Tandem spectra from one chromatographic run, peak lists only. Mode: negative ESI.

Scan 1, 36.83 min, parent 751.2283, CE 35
707.3148	999

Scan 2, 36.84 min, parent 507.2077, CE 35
461.2469	999

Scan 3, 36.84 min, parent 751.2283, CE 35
707.7619	310
708.3795	999

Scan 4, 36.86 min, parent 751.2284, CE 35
707.3156	999

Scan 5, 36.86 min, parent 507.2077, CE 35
461.2538	999

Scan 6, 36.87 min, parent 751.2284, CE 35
708.2643	999

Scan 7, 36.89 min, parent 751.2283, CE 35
707.3359	999

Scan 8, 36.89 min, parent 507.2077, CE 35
461.2453	999

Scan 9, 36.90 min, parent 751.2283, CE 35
708.3086	999

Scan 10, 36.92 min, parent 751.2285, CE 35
707.3073	999

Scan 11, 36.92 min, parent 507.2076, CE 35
461.2590	999

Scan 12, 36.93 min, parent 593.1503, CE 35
353.1737	313
354.2283	100
383.1338	156
384.1514	63
413.2062	29
455.2180	33
473.2040	999
474.1718	410
485.1959	32
503.2015	299
504.1583	126
515.2364	20
533.2482	28
575.2037	107
576.3021	63

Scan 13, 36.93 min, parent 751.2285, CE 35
707.5909	86
708.3087	999

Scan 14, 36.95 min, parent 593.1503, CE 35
353.1512	295
383.2264	167
413.1583	26
455.2601	32
473.2079	999
485.2184	39
503.2258	318
515.1827	27
533.3340	26
575.2360	96

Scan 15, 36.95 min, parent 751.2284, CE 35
707.3250	999

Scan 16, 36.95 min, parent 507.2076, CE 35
461.2485	999

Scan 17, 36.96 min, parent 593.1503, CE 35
353.1509	297
354.2236	82
383.1567	171
384.1821	57
455.1892	35
473.1927	999
474.2646	363
485.1531	35
503.1965	314
504.2910	109
515.1750	24
533.2501	35
575.2548	106
576.3760	47

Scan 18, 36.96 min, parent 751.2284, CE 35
707.5046	143
708.3271	999

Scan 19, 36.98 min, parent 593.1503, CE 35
353.1450	310
383.2167	186
413.1907	21
455.3104	40
473.1888	999
485.1881	33
503.2071	316
533.2439	26
575.2443	113

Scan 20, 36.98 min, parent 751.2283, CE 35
707.3193	999

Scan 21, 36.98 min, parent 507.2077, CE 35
461.2647	999

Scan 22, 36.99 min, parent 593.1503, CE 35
353.1980	286
354.1282	84
383.1793	158
384.2933	44
413.2109	24
455.1927	39
473.2250	999
474.1946	250
485.1925	28
503.2173	307
504.2274	94
533.2078	27
575.2238	114
576.2357	43

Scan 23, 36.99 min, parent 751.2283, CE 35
708.2925	999

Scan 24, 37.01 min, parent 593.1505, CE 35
353.1783	318
383.1686	160
413.2014	37
455.2576	26
473.2047	999
485.1891	37
503.2045	332
515.1644	22
533.3365	33
575.2753	106

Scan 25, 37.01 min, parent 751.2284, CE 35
707.3480	999

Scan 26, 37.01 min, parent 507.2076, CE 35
461.2583	999

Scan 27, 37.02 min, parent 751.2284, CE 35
707.4979	158
708.3284	999

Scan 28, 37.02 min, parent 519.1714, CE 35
343.1969	999
361.1752	26
385.2181	26
457.2639	68
475.3278	102
501.2720	102

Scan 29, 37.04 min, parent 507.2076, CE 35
461.3228	999

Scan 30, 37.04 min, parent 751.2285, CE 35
707.3024	999

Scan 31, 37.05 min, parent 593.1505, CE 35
353.1737	309
383.2242	186
413.1989	42
431.3018	33
455.2158	37
473.1714	999
485.1600	29
503.3104	304
515.1971	25
533.2567	37
575.2602	108

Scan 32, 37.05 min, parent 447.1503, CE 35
401.1887	999

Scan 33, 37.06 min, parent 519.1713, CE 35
343.2897	999
385.3366	23
457.2587	70
475.2040	129
501.3421	146

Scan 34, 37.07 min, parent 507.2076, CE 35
461.2725	999

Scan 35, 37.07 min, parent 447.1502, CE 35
401.1786	999

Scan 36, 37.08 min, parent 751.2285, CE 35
707.3157	999

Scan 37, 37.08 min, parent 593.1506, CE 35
353.1259	294
383.1564	166
413.2746	25
431.2521	92
455.2377	31
473.1599	999
485.2918	29
503.2310	300
515.2977	22
533.2318	22
557.2089	22
575.3077	108

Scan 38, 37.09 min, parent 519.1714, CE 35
343.1686	999
361.2673	24
457.3341	77
475.2227	133
501.2679	155

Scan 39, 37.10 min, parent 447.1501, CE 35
401.1595	999

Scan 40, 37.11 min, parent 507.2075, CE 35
461.2729	999

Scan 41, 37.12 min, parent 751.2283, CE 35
707.3047	999

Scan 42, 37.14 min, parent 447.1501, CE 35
401.2914	999

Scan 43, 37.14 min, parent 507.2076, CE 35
461.2392	999

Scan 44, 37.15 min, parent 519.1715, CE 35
343.1702	999
361.2780	23
457.2197	67
475.2430	130
501.2980	125

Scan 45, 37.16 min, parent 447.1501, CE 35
401.1756	999

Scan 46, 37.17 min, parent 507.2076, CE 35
461.2597	999

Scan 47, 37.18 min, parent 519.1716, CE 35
174.9550	22
341.2508	21
342.1545	51
343.1782	999
457.2365	79
474.3292	23
475.2479	130
501.1474	121

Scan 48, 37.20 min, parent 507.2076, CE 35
461.2949	999

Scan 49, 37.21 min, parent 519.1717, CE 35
181.0610	20
341.2839	34
343.1705	999
457.2458	66
474.1035	38
475.3849	125
501.2292	114

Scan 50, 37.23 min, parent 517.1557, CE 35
175.0023	21
341.1962	999
359.2715	104
401.2355	47
455.1823	49
457.1420	21
473.3408	493
499.2486	84

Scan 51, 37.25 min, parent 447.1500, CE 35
401.2160	999

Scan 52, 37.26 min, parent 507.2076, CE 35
461.2555	999

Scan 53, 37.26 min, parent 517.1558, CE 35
179.0215	20
341.2950	999
359.2989	112
401.2359	62
455.3068	68
473.3802	432
499.3318	95

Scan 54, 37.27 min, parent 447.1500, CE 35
401.2265	999

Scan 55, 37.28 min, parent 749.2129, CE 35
221.0024	22
304.8791	27
381.1145	60
442.7990	21
687.2692	29
705.3129	999

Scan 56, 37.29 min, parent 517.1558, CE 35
174.9870	20
341.1617	999
359.2461	106
401.2513	65
455.2950	43
473.2766	537
499.2341	84

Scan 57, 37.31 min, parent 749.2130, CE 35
221.0079	32
381.1945	57
423.2225	24
442.8231	26
705.2944	999

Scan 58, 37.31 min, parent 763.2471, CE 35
317.2372	41
349.4062	35
361.2066	999
433.3454	43
563.3393	35
564.5439	33
651.4628	25
719.2399	48
732.2867	22
744.1819	22

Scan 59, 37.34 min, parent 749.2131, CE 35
220.9052	24
304.8589	21
381.1465	45
526.9800	20
705.2076	999

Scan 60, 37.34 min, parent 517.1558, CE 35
161.0996	21
163.8955	23
178.9652	23
341.2695	999
359.2100	89
401.3122	80
455.3795	59
457.1589	28
473.3100	540
499.1380	138

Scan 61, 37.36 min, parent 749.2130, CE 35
220.9264	35
381.1009	62
527.0916	23
663.1897	29
705.2599	999

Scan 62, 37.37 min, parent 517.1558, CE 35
174.9872	32
178.9811	36
337.1451	34
341.2485	999
359.2571	118
401.3168	61
455.3129	37
457.2891	23
473.2686	609
499.2874	85

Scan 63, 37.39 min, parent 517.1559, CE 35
337.2955	21
341.2316	999
359.1801	107
401.2508	63
441.2106	22
455.2321	63
473.2791	619
499.2130	82

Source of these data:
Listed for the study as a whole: Petroselinum crispum, blank sample
Instrument: LTQ-FT (Thermo Fisher Scientific)
Sample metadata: treatment: cultivation shelf grown; tissue: root; cultivar: Paramount; organism: Petroselinum crispum
Study: LC-MS analysis of parsley
Accession: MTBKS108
